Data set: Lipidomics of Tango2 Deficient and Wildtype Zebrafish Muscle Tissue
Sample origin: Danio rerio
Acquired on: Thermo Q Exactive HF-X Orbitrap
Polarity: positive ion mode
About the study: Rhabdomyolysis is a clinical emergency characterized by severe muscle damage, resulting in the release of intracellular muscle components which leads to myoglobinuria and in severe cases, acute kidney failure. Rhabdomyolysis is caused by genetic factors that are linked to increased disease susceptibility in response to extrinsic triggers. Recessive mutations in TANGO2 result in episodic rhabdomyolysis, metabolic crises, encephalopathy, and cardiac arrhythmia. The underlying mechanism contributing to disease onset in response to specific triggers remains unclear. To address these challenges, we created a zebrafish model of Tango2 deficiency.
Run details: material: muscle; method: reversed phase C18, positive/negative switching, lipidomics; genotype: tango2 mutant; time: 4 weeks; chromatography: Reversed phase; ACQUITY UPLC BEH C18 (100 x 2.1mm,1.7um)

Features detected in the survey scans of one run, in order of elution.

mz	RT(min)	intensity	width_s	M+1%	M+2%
788.616	17.71	1.7e6	6	41	-
637.306	17.71	1.7e6	9	-	-
806.571	17.71	1.5e6	6	56	-
734.570	17.71	1.4e6	6	-	-
834.601	17.71	1.2e6	9	-	-
784.586	17.71	1.1e6	9	-	-
782.569	17.71	1.1e6	6	-	-
786.601	17.71	1.0e6	6	-	-
829.799	17.71	8.3e5	4	-	-
243.020	17.71	6.6e5	110	-	-
903.742	17.71	5.0e5	6	-	-
881.758	17.71	4.9e5	47	59	-
663.454	17.90	8.1e6	6	46	11
834.602	17.90	6.4e6	7	-	-
782.570	17.90	5.9e6	7	-	-
788.617	17.90	5.6e6	6	49	-
786.601	17.90	4.3e6	7	-	-
756.556	17.90	2.8e6	7	-	-
570.548	17.90	2.4e6	6	40	-
607.392	17.90	2.0e6	6	-	-
577.520	17.90	1.6e6	6	51	-
603.536	17.90	1.3e6	6	-	-
599.504	17.90	1.1e6	6	-	-
601.520	17.90	1.0e6	10	-	-
571.083	17.90	1.0e6	259	-	-
900.801	17.90	8.9e5	9	-	-
575.504	17.90	8.9e5	9	-	-
874.786	17.90	8.1e5	15	-	-
760.586	18.08	8.2e6	21	48	17
734.570	18.08	3.7e6	19	42	11
788.616	18.08	2.2e6	19	-	-
786.601	18.08	1.8e6	21	-	-
754.617	18.08	8.3e5	19	-	-
809.589	18.08	7.1e5	19	76	-
775.604	18.08	5.5e5	18	-	-
753.614	18.15	1.9e6	21	-	-
513.538	18.15	5.4e5	24	-	-
758.570	18.17	3.1e6	21	47	-
808.584	18.17	1.5e6	21	-	-
774.601	18.17	9.0e5	19	-	-
756.555	18.17	8.0e5	19	44	-
706.539	18.17	5.0e5	19	-	-
806.570	18.20	2.7e6	21	50	-
834.601	18.20	1.8e6	21	48	-
784.585	18.20	1.6e6	19	48	-
782.570	18.20	1.5e6	21	48	-
832.586	18.20	9.2e5	21	50	-
780.555	18.20	8.5e5	22	45	-
732.554	18.20	8.1e5	19	-	-
738.647	18.20	7.0e5	19	-	-
830.570	18.20	5.1e5	21	-	-
746.570	18.20	4.6e5	21	58	-
637.306	18.32	4.8e5	19	-	-
760.585	19.47	5.2e5	12	43	-
